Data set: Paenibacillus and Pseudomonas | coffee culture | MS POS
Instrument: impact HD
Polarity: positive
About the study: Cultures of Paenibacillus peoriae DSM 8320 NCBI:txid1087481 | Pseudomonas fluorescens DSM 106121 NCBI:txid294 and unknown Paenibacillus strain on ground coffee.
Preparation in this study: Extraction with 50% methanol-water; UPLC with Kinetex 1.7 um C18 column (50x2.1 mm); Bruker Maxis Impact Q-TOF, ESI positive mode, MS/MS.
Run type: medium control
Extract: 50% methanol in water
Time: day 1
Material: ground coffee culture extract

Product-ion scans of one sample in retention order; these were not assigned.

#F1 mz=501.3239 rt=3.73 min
70.0128/14.3,80.9841/11.8,86.0484/36.0,110.0284/11.5,
120.0400/18.1,157.0997/25.0,158.0841/84.9,160.0416/9.6,
186.0833/100.0,195.0588/22.5,211.1170/18.9,216.0759/13.8,
228.0776/9.8,240.0770/9.0,244.0784/14.1,245.1649/19.5,
257.1266/34.6,401.1578/11.6,483.1649/9.9,498.2024/15.9,
499.2093/31.6,499.3158/11.6

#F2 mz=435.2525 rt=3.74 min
86.0487/3.0,116.0285/7.4,120.0394/4.2,151.0882/32.8,
152.0912/2.8,163.0070/3.0,179.0873/6.9,195.0600/3.0,
207.0861/100.0,208.0874/11.6,222.0857/6.1,228.0734/2.9,
229.1306/4.8,230.0600/2.9,292.1840/9.9,335.1809/37.1,
336.1833/4.7,432.2253/3.1,432.3016/3.0,433.1729/6.3,
433.2483/3.3,435.2536/6.8

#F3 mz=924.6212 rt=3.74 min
197.1006/14.2,211.1180/11.2,310.1973/36.5,326.2282/20.6,
377.1700/19.9,393.2370/12.0,409.2726/27.2,411.2524/11.9,
439.3208/21.2,492.3121/20.8,510.3262/33.2,511.3281/12.1,
581.3687/16.8,591.3849/18.2,609.3968/25.7,680.4358/45.0,
681.4391/16.7,793.5259/28.5,794.5226/12.1,921.4957/11.8,
922.5077/11.4,924.6216/100.0

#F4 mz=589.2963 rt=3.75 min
70.0130/6.1,86.0481/9.9,110.0297/6.4,120.0387/14.7,
136.0405/7.3,168.0700/15.0,180.0717/6.4,195.0577/9.8,
196.0687/13.5,217.1081/18.9,223.1217/6.1,226.0933/21.1,
245.1069/24.0,287.0898/6.5,358.1947/6.4,491.2807/13.0,
586.2367/15.7,586.2681/14.1,587.2065/15.7,587.2500/20.3,
587.3520/12.3,589.2968/100.0

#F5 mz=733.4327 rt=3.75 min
86.0488/12.7,120.0397/8.8,136.0392/5.6,148.0387/7.9,
163.0063/7.2,183.1192/6.2,195.0568/5.8,214.0827/10.3,
233.1423/28.5,235.1209/18.1,260.1168/5.5,261.1372/15.8,
263.1191/12.5,389.1549/6.4,434.2539/5.6,730.2915/13.8,
730.3705/8.3,730.4138/8.2,731.3215/13.8,731.3814/8.7,
731.4403/6.5,733.4334/100.0

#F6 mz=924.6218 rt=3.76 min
197.1011/19.9,211.1174/15.4,213.1362/11.0,310.1960/39.6,
326.2303/23.1,377.1715/27.6,381.2745/11.3,393.2375/15.4,
409.2725/26.1,411.2530/13.6,439.3206/31.4,492.3114/22.0,
510.3245/34.8,552.4101/13.3,581.3661/18.2,591.3878/20.3,
609.3963/23.7,680.4385/43.1,681.4382/17.9,793.5304/19.7,
922.4678/11.9,924.6227/100.0

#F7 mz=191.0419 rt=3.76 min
83.0120/15.0,91.0072/16.2,110.0271/13.4,117.0306/11.0,
118.0240/20.3,121.0372/11.4,123.0025/17.3,130.0261/13.3,
131.0235/22.8,133.0137/11.1,138.0290/54.6,145.0392/48.9,
146.0478/45.8,147.0318/13.3,147.0536/20.3,148.0148/11.2,
148.0390/17.6,150.0588/10.6,162.0592/20.8,173.0336/10.6,
189.0714/39.1,191.0412/100.0

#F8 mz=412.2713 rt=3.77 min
70.0129/27.1,80.9839/14.4,86.0498/10.7,120.0408/11.0,
137.0229/16.1,150.0191/7.8,154.0883/100.0,155.0932/17.4,
162.0603/9.6,182.0885/72.9,183.0887/14.1,190.0634/7.6,
195.0594/18.2,227.0860/8.5,245.0698/12.0,275.0959/7.6,
280.0813/9.5,382.1474/8.0,392.1384/16.0,410.1514/28.7,
410.2252/18.3,410.2632/18.4

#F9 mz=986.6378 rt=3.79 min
86.0480/1.7,136.0391/1.1,163.0060/1.2,180.0710/3.0,
211.1184/0.9,293.1677/3.6,364.2499/1.3,392.2479/2.1,
442.2890/1.4,475.2893/1.3,493.3035/2.7,555.3747/2.6,
556.3777/1.0,592.3713/1.8,663.4144/1.4,668.4624/1.2,
983.3485/1.5,983.4327/1.9,983.5245/2.0,984.4604/2.4,
984.5334/2.2,986.6388/100.0

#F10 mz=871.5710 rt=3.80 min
86.0483/8.1,120.0411/7.3,199.1517/6.2,213.1337/32.1,
227.1506/16.4,319.1606/5.8,320.1456/55.9,321.1505/8.7,
326.2295/88.5,327.2323/15.4,340.2438/20.8,390.1549/7.3,
411.3237/14.7,433.2386/15.1,439.3208/100.0,440.3257/29.1,
453.3371/12.5,524.4172/12.7,552.4116/54.3,553.4133/15.7,
869.4410/6.9,871.5670/11.0

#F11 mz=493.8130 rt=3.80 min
86.0491/100.0,120.0402/24.8,128.1039/45.6,132.0628/25.8,
138.0180/18.1,152.0694/18.9,157.0988/18.8,180.0712/43.2,
195.0586/26.9,202.0587/12.3,233.1053/14.4,234.0963/13.8,
245.1644/30.0,251.1170/24.8,293.1701/30.1,451.1888/20.7,
471.2946/18.5,475.1842/12.2,476.1731/16.4,491.2159/64.0,
492.1989/74.8,492.2403/44.9

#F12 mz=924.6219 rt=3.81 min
86.0483/15.3,120.0397/23.1,163.0047/20.4,211.1161/14.8,
213.1331/14.6,310.1958/36.8,377.1678/20.7,393.2399/15.6,
492.3145/21.3,510.3232/32.7,591.3886/14.7,609.3962/24.1,
680.4395/25.3,681.4445/20.6,793.5286/23.0,921.3471/20.4,
921.4523/33.2,921.4964/41.4,922.0156/28.8,922.3538/17.8,
922.4315/36.5,924.6185/100.0

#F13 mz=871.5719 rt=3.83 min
86.0483/6.1,155.0479/4.8,185.1361/5.6,199.1544/5.0,
213.1337/33.3,227.1499/16.3,281.2032/5.8,320.1443/63.2,
321.1492/8.6,326.2293/86.1,327.2325/15.6,340.2457/16.9,
394.2982/4.3,411.3239/14.4,433.2363/15.5,439.3204/100.0,
440.3239/20.7,453.3351/12.0,524.4128/9.9,552.4102/48.6,
553.4129/15.4,871.5722/9.2

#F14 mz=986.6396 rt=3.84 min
86.0493/4.6,120.0402/2.4,136.0381/3.4,138.0907/4.0,
140.1048/4.1,163.0064/3.6,184.0751/3.0,188.1001/2.9,
229.1322/2.4,329.1902/3.6,392.2436/2.6,442.2821/3.6,
493.2960/2.4,555.3795/5.9,556.3784/3.7,663.4125/2.3,
668.4590/2.6,983.4298/6.5,983.5262/6.0,984.4205/5.8,
984.4833/6.2,986.6395/100.0

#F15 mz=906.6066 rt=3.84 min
150.0558/43.0,197.0996/21.2,211.1170/28.7,291.1528/35.8,
310.1952/93.9,390.2288/45.8,393.2388/68.0,409.2691/33.2,
473.2736/33.7,491.2812/52.9,492.3126/99.5,493.3132/36.4,
572.3437/49.8,590.3533/59.9,591.3855/60.9,661.3948/90.9,
662.4130/44.3,774.4796/43.5,775.4983/24.5,903.4089/21.9,
904.4367/24.8,906.6068/100.0

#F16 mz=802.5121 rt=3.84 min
86.0482/12.7,110.0279/6.4,120.0407/12.2,136.0389/6.2,
156.0417/5.3,163.0067/7.1,173.0618/5.3,183.1188/8.3,
184.0803/5.7,211.1188/5.4,229.1313/7.9,245.1623/6.3,
263.1569/10.5,291.1513/5.3,342.2268/4.6,519.3440/8.9,
630.4219/5.7,799.3627/13.2,800.3046/13.6,800.3633/13.5,
800.5331/6.1,802.5135/100.0

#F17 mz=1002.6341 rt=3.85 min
152.0731/1.5,180.0722/0.8,277.1349/0.9,310.1957/1.1,
390.2274/2.9,489.3021/3.9,490.3031/1.1,493.2939/1.0,
572.3433/2.6,588.3367/0.8,590.3535/3.3,671.4149/3.4,
672.4177/1.4,689.4235/3.1,690.4299/1.4,760.4655/7.5,
761.4681/3.5,873.5508/3.1,874.5540/1.2,889.5457/0.7,
1000.4939/0.8,1002.6332/100.0

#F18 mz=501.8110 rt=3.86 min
80.9842/16.5,86.0485/100.0,120.0402/17.1,132.0635/50.6,
152.0729/30.5,157.0995/21.4,180.0720/25.9,183.1175/10.6,
185.0976/12.3,195.0581/21.6,211.1175/18.0,245.1633/30.6,
277.1340/12.9,293.1699/13.8,388.2099/20.5,390.2254/27.0,
487.2838/13.9,489.2995/13.1,499.1874/27.5,499.2205/33.8,
500.1993/44.8,500.2825/20.7

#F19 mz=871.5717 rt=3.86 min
86.0482/18.3,213.1346/37.2,227.1511/23.1,320.1441/53.7,
321.1494/14.8,326.2284/100.0,327.2293/15.2,340.2457/26.3,
357.1908/12.5,411.3247/18.9,433.2340/11.0,439.3197/96.0,
440.3245/33.1,453.3384/15.4,470.2804/14.7,524.4149/10.7,
552.4120/61.0,553.4100/15.5,868.4163/12.5,868.5079/11.7,
869.4413/19.4,871.5609/14.4

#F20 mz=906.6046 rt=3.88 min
150.0568/19.7,163.0075/15.6,211.1176/15.2,292.1846/37.1,
310.1962/24.3,390.2314/20.5,393.2400/20.6,473.2688/13.6,
491.2827/23.1,492.3094/38.6,493.3153/15.5,572.3418/16.6,
590.3552/18.3,591.3809/23.9,661.3917/31.0,662.4184/26.1,
774.4836/16.4,775.4979/16.4,903.4344/13.9,904.4512/15.4,
904.5028/17.6,906.6078/100.0

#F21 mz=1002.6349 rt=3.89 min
152.0722/2.0,310.1958/1.7,390.2291/4.5,392.2438/1.4,
411.2526/1.4,489.3026/7.8,490.3056/2.1,572.3429/5.4,
573.3422/1.7,590.3559/6.3,591.3568/1.7,671.4148/7.0,
672.4197/2.0,689.4265/4.9,690.4315/1.8,758.4564/1.6,
760.4659/10.4,761.4684/3.9,873.5547/4.6,874.5583/1.6,
1000.5426/1.8,1002.6348/100.0

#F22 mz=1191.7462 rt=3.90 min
310.2002/22.7,393.2447/7.6,409.2694/15.5,411.2544/9.7,
484.3072/7.7,492.3134/15.9,510.3248/15.6,581.3655/14.1,
583.3417/8.8,591.3863/22.0,609.3958/30.5,610.4088/8.8,
680.4353/45.7,681.4368/13.5,682.4169/9.5,694.4520/7.6,
793.5226/32.7,794.5268/12.8,906.6130/20.4,907.6124/11.0,
1188.5597/8.6,1191.7487/100.0

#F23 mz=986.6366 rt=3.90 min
80.9845/1.9,86.0481/3.5,136.0392/3.1,151.0408/2.0,
163.0072/5.7,180.0708/2.4,211.1174/2.4,229.1274/3.9,
245.0897/1.9,293.1636/2.6,364.2463/2.1,472.2814/1.9,
505.2989/2.2,555.3733/2.0,667.4644/1.9,983.4095/5.4,
983.4936/10.1,983.6445/1.9,984.3423/4.1,984.4592/7.0,
984.5014/7.4,986.6402/100.0

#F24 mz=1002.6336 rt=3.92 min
152.0730/1.3,310.1976/0.9,390.2269/2.2,489.3033/2.0,
493.3013/1.2,572.3432/1.9,588.3409/1.0,590.3566/2.2,
671.4172/2.2,687.4128/1.0,689.4215/1.6,758.4526/1.0,
760.4653/2.9,761.4761/1.3,873.5574/1.3,999.4078/1.0,
999.4659/1.0,999.5229/1.0,1000.3923/1.0,1000.5064/1.1,
1000.6334/1.0,1002.6351/100.0

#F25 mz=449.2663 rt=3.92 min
80.9833/4.8,95.9985/4.8,120.0402/6.0,136.0353/5.1,
146.0254/7.0,151.0407/5.1,163.0070/11.2,188.0403/5.6,
195.0593/12.7,207.0872/4.7,214.0615/4.7,221.1033/12.4,
259.0868/6.3,266.1628/8.0,268.0781/5.7,308.1077/8.2,
432.1692/6.4,446.1719/5.2,446.2316/6.2,447.1870/13.3,
447.2204/9.5,449.2660/100.0

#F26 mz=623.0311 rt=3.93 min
86.0479/4.6,100.0663/4.9,120.0405/4.3,195.0590/4.9,
289.9257/4.8,331.9385/8.6,351.9478/4.9,353.9432/5.3,
393.9612/13.8,413.9689/7.8,415.9603/11.7,455.9807/17.6,
475.9887/15.4,477.9856/28.5,540.0042/77.5,541.0071/10.5,
558.0147/32.9,620.2502/7.6,621.2133/5.4,621.2684/7.1,
621.3321/5.0,623.0327/100.0

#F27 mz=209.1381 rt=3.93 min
95.0018/6.7,110.0034/9.5,111.0122/60.5,111.0500/7.1,
112.0153/5.7,121.0340/5.7,122.0207/7.9,124.0227/24.8,
137.0335/8.5,138.0423/9.1,138.0883/5.7,139.0499/100.0,
148.0412/7.0,151.0499/10.7,153.0681/27.1,163.0484/5.6,
163.0936/5.8,165.0681/7.2,166.0793/7.2,168.0308/6.8,
182.0539/8.0,209.1396/31.2

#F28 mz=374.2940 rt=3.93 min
95.9990/2.3,105.0272/2.3,120.0416/2.7,121.0241/2.7,
123.0045/2.3,147.0821/2.5,173.0272/2.6,174.0226/3.8,
188.0428/2.6,188.0779/3.1,189.0611/2.4,195.0574/3.7,
214.0919/2.3,216.0775/3.0,238.0633/2.8,244.0758/2.7,
283.0776/4.1,326.1968/3.9,354.1259/2.5,372.1395/7.6,
372.2776/17.1,374.2946/100.0

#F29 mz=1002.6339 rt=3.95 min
86.0491/1.2,136.0364/1.4,180.0708/1.5,293.1674/1.1,
310.1947/1.1,390.2280/3.8,392.2426/1.1,489.3035/4.1,
572.3433/2.6,590.3539/3.3,591.3575/1.4,671.4158/3.2,
689.4261/2.8,760.4644/6.2,761.4734/2.5,873.5462/2.3,
999.4697/1.4,999.5536/1.3,1000.4852/2.0,1000.6008/1.5,
1000.6434/1.3,1002.6334/100.0

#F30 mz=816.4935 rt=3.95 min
86.0484/11.1,136.0382/90.8,137.0418/7.9,157.1000/5.7,
185.0995/10.3,235.0849/12.6,245.1634/12.0,310.1958/6.5,
338.1934/49.6,339.1964/8.4,348.1779/11.7,473.2697/33.7,
474.2736/8.8,479.2806/5.8,501.2664/100.0,502.2697/28.0,
503.2707/5.4,572.3067/92.7,573.3100/29.7,574.3145/6.2,
685.3943/15.7,686.3971/7.2

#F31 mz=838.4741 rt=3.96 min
86.0476/0.7,120.0406/1.0,136.0384/2.1,338.1917/0.8,
421.2703/1.0,501.2699/1.5,502.2691/0.9,520.3446/0.8,
572.3067/1.2,573.3043/0.8,612.2997/1.3,679.3836/1.1,
725.3867/9.5,726.3917/3.5,727.3958/0.8,835.3662/1.4,
835.4138/1.8,835.5271/1.0,835.5625/0.8,836.3033/0.9,
836.4050/1.7,838.4754/100.0

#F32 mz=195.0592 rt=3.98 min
83.0116/5.4,108.9971/3.4,110.0288/22.4,123.0028/11.4,
138.0291/100.0,139.0321/6.2,195.0594/31.3

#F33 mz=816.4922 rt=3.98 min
86.0484/15.1,136.0381/100.0,137.0412/8.9,157.0997/6.8,
185.0989/8.7,235.0845/11.4,245.1637/12.2,249.1373/5.4,
310.1963/7.6,316.2068/4.5,338.1937/46.0,339.1971/9.4,
348.1790/9.5,473.2704/32.2,474.2728/7.7,501.2665/91.8,
502.2692/27.2,572.3069/77.0,573.3101/25.9,574.3121/4.9,
685.3940/13.9,686.3948/4.6

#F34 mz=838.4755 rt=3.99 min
86.0484/1.1,120.0420/0.9,136.0386/1.1,163.0057/0.9,
184.0751/0.9,211.1194/0.8,228.1450/0.8,338.1908/1.2,
501.2705/0.8,612.2960/1.5,679.3784/1.1,707.3787/1.0,
725.3886/10.0,726.3929/4.4,727.3839/1.3,835.2985/0.9,
835.4187/2.3,835.5219/1.9,836.3100/1.0,836.3993/1.6,
836.4721/1.3,838.4756/100.0

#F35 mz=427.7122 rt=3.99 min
80.9842/18.6,86.0484/100.0,95.9995/15.3,120.0394/18.9,
147.0093/13.8,151.0400/14.0,195.0619/29.3,240.0817/14.1,
305.1216/24.9,328.1323/14.3,348.1635/48.1,348.6624/19.5,
371.1654/55.5,371.6684/42.0,380.1722/17.2,408.1744/16.0,
411.1812/19.5,425.1310/25.1,425.1786/26.6,426.1573/38.7,
426.1866/47.4,427.7137/87.7

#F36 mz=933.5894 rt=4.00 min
80.9838/2.3,86.0493/4.2,100.0673/2.2,120.0400/2.3,
183.1187/2.1,228.1452/3.2,247.1593/8.8,275.1569/3.4,
309.1973/3.1,320.1458/3.0,338.1890/2.3,347.1532/2.3,
501.2666/2.2,619.4155/2.6,930.3328/2.6,930.3746/3.2,
930.5123/4.8,930.5723/5.3,931.4308/5.5,931.5085/4.1,
931.5521/5.0,933.5894/100.0

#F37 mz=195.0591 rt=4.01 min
83.0114/4.9,108.9970/3.2,110.0287/21.2,123.0026/12.1,
138.0290/100.0,139.0317/6.5,195.0594/31.4

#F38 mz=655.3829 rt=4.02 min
70.0128/16.7,86.0485/3.5,140.1065/3.7,156.0666/2.7,
183.1195/61.7,184.1217/9.0,211.1177/29.3,212.1212/4.4,
217.1072/3.3,228.1467/82.9,229.1490/11.7,245.1043/4.4,
253.1337/4.0,281.1308/100.0,282.1340/16.7,400.2123/3.4,
428.2109/23.2,429.2136/7.1,525.2664/7.4,652.2762/3.0,
652.3749/4.9,653.3704/2.6

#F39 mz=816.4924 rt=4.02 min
86.0484/17.5,136.0381/98.1,137.0415/9.2,157.0995/7.1,
185.0988/10.1,207.0856/4.9,235.0841/12.0,245.1641/12.6,
310.1974/9.4,338.1939/49.1,339.1967/9.3,348.1771/11.2,
473.2704/34.1,474.2740/11.5,479.2812/4.9,501.2659/100.0,
502.2686/24.0,503.2691/5.7,572.3072/81.7,573.3093/25.7,
574.3198/6.6,685.3944/12.2

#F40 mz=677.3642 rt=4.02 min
86.0475/1.5,120.0394/1.7,136.0368/1.4,183.1192/1.3,
195.0563/1.2,207.0857/2.0,228.1470/2.2,229.1299/1.2,
245.1067/1.4,250.1331/1.7,422.2002/3.6,494.2677/12.3,
495.2690/3.2,496.2746/1.1,632.3364/1.7,674.2581/2.1,
674.3080/2.1,675.2668/2.2,675.3030/2.6,675.3513/2.6,
675.4479/1.2,677.3644/100.0

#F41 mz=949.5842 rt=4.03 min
86.0481/1.3,263.1543/5.4,264.1591/0.9,291.1538/2.6,
309.2017/2.3,320.1451/1.4,422.2928/1.2,517.3322/1.0,
521.2940/1.3,602.4249/1.8,603.4323/0.8,630.4221/6.7,
631.4254/2.4,632.4279/0.8,784.4966/0.8,802.5122/1.7,
946.4534/0.9,946.5035/0.9,947.4273/0.9,947.4980/1.3,
947.5626/2.1,949.5846/100.0

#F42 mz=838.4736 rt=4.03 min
80.9847/2.3,86.0478/6.3,110.0293/2.5,120.0397/3.7,
136.0337/2.1,163.0054/3.4,183.1202/2.2,195.0580/2.7,
211.1172/2.1,408.2056/1.9,421.2747/2.1,521.2886/10.9,
522.2916/4.0,725.3848/7.8,726.3925/3.8,835.3452/4.9,
835.4147/13.2,835.5225/4.4,836.2717/2.0,836.3221/2.7,
836.4124/10.0,838.4742/100.0

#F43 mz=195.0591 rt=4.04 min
83.0117/5.8,108.9969/2.9,110.0287/22.8,123.0026/12.1,
138.0291/100.0,139.0323/6.5,195.0595/28.1

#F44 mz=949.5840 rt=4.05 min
86.0474/1.5,263.1537/6.0,264.1577/1.5,291.1524/2.2,
309.2048/1.6,320.1445/1.9,338.1902/1.1,422.2885/1.3,
517.3367/1.7,520.3117/1.7,521.2896/4.4,522.2947/1.2,
602.4351/1.7,603.4317/1.2,630.4250/6.6,631.4268/2.2,
708.4359/1.1,802.5093/2.1,946.5031/1.9,947.4426/1.3,
947.5603/2.3,949.5851/100.0

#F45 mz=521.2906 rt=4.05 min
86.0481/6.2,95.9981/2.8,120.0378/5.1,180.0697/3.7,
195.0590/7.3,207.0859/4.4,208.0694/4.3,225.0969/3.5,
277.0938/3.1,295.1094/44.0,296.1121/5.8,338.1929/4.6,
362.1934/11.4,407.2218/5.1,408.2011/94.6,409.2045/23.1,
410.1970/3.3,518.2250/4.4,519.1969/4.6,519.2489/4.1,
519.3169/3.9,521.2917/100.0

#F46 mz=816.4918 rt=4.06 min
86.0482/27.8,136.0380/100.0,137.0412/13.1,159.0579/11.9,
235.0843/14.8,245.1629/15.5,316.2072/9.7,338.1937/42.5,
348.1749/16.3,450.2511/12.0,473.2689/43.5,501.2668/90.8,
502.2702/34.6,572.3078/70.3,573.3116/25.4,630.4213/10.2,
685.3898/9.1,813.3379/9.2,813.4334/13.6,814.3594/11.9,
814.4286/9.4,816.4897/9.9

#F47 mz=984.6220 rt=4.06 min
120.0400/2.4,163.0070/2.5,180.0714/1.9,310.1973/2.0,
390.2274/3.8,393.2385/2.4,489.3063/4.6,570.3259/5.5,
572.3409/10.8,573.3429/2.5,669.3979/2.1,671.4125/6.8,
672.4250/2.0,742.4529/4.9,855.5430/2.1,980.6166/2.1,
981.5021/4.4,981.5871/4.0,982.4103/2.0,982.5065/3.8,
982.5885/2.1,984.6230/100.0

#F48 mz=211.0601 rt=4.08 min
111.0121/2.9,115.0117/3.0,116.0128/2.5,124.0220/3.5,
137.0692/2.5,139.0502/18.0,139.0873/4.7,140.0532/2.6,
154.0414/2.4,156.0453/2.5,166.0336/2.4,167.0271/16.1,
168.0338/3.1,169.0443/100.0,170.0496/8.4,183.0243/4.0,
185.0405/8.2,192.0383/6.5,193.0473/90.0,194.0497/10.6,
209.1409/2.6,211.0609/63.8

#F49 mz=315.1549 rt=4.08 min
80.9833/2.5,103.0107/3.7,105.0266/7.3,117.0285/4.1,
121.0257/5.2,131.0485/3.0,137.0227/5.6,138.0411/24.5,
139.0427/2.7,143.0508/3.5,145.0646/3.4,151.0485/5.6,
152.0597/3.5,155.0518/3.4,166.0770/2.7,167.0858/100.0,
168.0880/12.5,223.1271/3.1,269.1367/3.5,271.1600/7.9,
313.0918/2.5,315.1557/12.5

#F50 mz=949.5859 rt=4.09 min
225.0997/7.9,263.1539/6.0,293.1681/4.8,310.1973/4.7,
320.1460/3.7,338.1931/18.2,406.2610/8.3,437.2689/18.4,
519.3516/12.1,520.3104/17.2,538.3193/13.2,619.3822/26.2,
620.3852/5.7,630.4229/7.3,632.4410/5.6,637.3937/8.5,
708.4315/20.4,709.4372/5.5,821.5237/5.7,947.5406/3.4,
947.5952/4.8,949.5869/100.0

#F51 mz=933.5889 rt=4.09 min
86.0484/2.9,120.0407/2.8,155.0508/1.2,163.0084/1.5,
245.1646/1.6,247.1575/7.6,275.1572/4.2,309.2016/2.5,
310.1997/1.3,320.1436/3.7,360.2491/1.2,394.2956/1.5,
507.3845/1.3,521.2908/1.7,620.4746/1.3,786.5187/1.4,
930.3969/2.7,930.4843/4.6,930.5668/3.4,931.4663/3.1,
931.5758/3.5,933.5900/100.0

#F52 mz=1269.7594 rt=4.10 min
86.0486/3.1,163.0077/2.4,228.1474/2.1,390.2302/3.3,
392.2379/1.9,489.3049/2.1,490.3055/1.9,590.3591/3.8,
591.3601/1.9,619.3867/1.8,671.4199/3.9,689.4310/5.1,
708.4379/2.4,760.4677/13.0,761.4695/4.0,873.5484/9.6,
874.5593/2.5,986.6433/3.8,987.6334/1.8,1266.7216/3.6,
1267.7559/3.6,1269.7622/100.0

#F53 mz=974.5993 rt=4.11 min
86.0486/0.9,120.0397/0.7,338.1939/0.8,339.1994/0.9,
437.2708/1.1,438.2683/0.9,521.3135/0.9,538.3218/0.8,
619.3927/0.8,620.3874/1.0,709.4344/1.3,710.4290/0.7,
822.5236/0.8,861.5099/2.6,862.5133/0.8,971.4575/1.4,
971.5779/1.3,971.6453/0.6,972.4170/1.0,972.5081/1.0,
972.5606/1.2,974.5995/100.0

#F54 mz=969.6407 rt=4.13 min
86.0470/15.5,183.1183/14.5,211.1180/23.1,229.1272/15.5,
338.1925/39.8,437.2689/56.7,438.2724/19.3,520.3090/47.1,
521.3094/18.4,538.3245/21.4,619.3809/74.5,620.3815/16.0,
636.3600/15.1,637.3959/22.9,638.3969/18.6,708.4312/100.0,
709.4280/21.8,821.5140/25.5,966.4908/32.4,967.4471/21.4,
967.4796/22.1,967.6094/15.7

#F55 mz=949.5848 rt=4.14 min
225.0991/2.6,263.1560/4.4,291.1533/2.9,293.1679/3.4,
320.1435/4.4,338.1924/2.4,406.2609/6.2,437.2678/3.7,
519.3497/8.5,520.3104/3.9,520.3536/3.3,538.3211/2.0,
602.4323/2.2,619.3790/3.6,630.4234/7.3,631.4283/2.8,
632.4387/3.7,708.4323/3.2,802.5148/2.5,947.5283/3.1,
947.5966/1.7,949.5864/100.0

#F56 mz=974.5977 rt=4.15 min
86.0484/2.6,136.0382/2.3,159.0588/2.2,211.1183/3.2,
229.1303/5.2,251.1170/4.2,408.1789/2.1,463.2909/2.2,
527.2857/2.7,546.3193/2.6,645.4032/3.5,678.3466/2.5,
709.4442/2.1,734.4543/5.6,971.4331/3.4,971.4981/4.3,
971.5584/4.8,971.6400/2.2,972.3342/2.2,972.4813/4.4,
972.5287/4.9,974.5977/100.0

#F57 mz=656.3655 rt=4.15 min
70.0132/10.2,156.0680/2.7,183.1178/5.1,229.1308/100.0,
230.1339/12.9,253.1323/2.1,281.1307/42.7,282.1340/7.1,
428.2102/4.2,654.3038/2.0

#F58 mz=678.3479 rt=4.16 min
86.0482/4.8,120.0399/4.3,188.0406/2.4,195.0592/2.6,
207.0861/3.4,228.1468/3.0,229.1300/3.2,282.1636/3.2,
382.1645/5.6,422.1979/4.0,468.2024/3.3,495.2517/8.9,
496.2579/2.4,565.2611/37.9,566.2638/12.8,567.2690/2.2,
675.2800/2.0,675.3306/2.8,676.2316/2.3,676.2667/2.5,
676.3334/2.5,678.3500/100.0

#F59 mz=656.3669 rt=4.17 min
70.0130/18.7,86.0480/3.2,120.0399/4.3,163.0050/2.1,
183.1207/7.5,184.0785/10.3,195.0608/5.1,211.1207/2.8,
229.1311/100.0,230.1348/16.9,245.1017/2.6,253.1327/3.2,
281.1304/40.8,282.1341/7.5,283.1386/2.7,400.2123/2.2,
428.2095/4.3,429.2108/2.2,653.2781/3.3,653.3659/2.5,
654.2446/3.5,654.2960/5.2

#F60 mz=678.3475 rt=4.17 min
80.9833/3.8,86.0483/9.9,120.0392/8.0,136.0397/4.4,
188.0405/4.9,195.0567/5.7,207.0872/9.6,228.1462/4.5,
229.1295/13.6,382.1606/5.2,385.1765/4.5,473.2652/4.3,
495.2569/7.8,565.2624/29.6,566.2649/14.1,675.2217/3.5,
675.3163/7.1,675.3561/6.4,676.2459/7.7,676.3139/7.6,
676.4221/3.8,678.3514/100.0

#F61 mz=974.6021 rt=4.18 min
86.0480/4.8,120.0406/2.6,211.1174/3.7,245.1661/3.7,
251.1174/3.3,320.1436/4.1,354.2258/2.5,377.1717/3.8,
463.2793/2.7,467.3165/3.8,546.3198/3.1,585.2786/2.1,
709.4368/2.5,734.4418/2.7,970.4928/2.3,971.3758/3.4,
971.4752/4.5,971.5671/3.4,972.3674/3.0,972.4507/3.7,
972.5627/6.7,974.5996/100.0

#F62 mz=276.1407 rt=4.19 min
95.0028/8.6,110.0176/10.0,120.0408/6.8,124.0335/5.8,
124.0711/8.9,146.0239/5.7,160.0427/10.2,164.0715/5.2,
166.0902/100.0,167.0937/8.7,174.0603/6.1,188.0400/6.2,
195.0569/6.0,202.0596/8.0,202.0831/6.8,214.0580/7.8,
216.0764/7.7,218.0930/5.6,219.0398/5.3,274.0737/10.8,
274.1272/17.1,276.1395/5.8

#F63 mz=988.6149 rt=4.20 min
86.0488/1.5,120.0394/1.4,163.0049/1.0,211.1190/1.6,
229.1300/1.1,572.3383/1.4,634.4031/1.4,671.4147/1.3,
678.3484/1.1,723.4518/0.9,857.5174/1.0,875.5222/2.1,
984.6195/3.9,985.3925/1.0,985.4500/1.4,985.5273/1.9,
985.6247/8.0,986.4091/0.9,986.4548/1.6,986.5264/2.1,
986.6243/4.1,988.6168/100.0
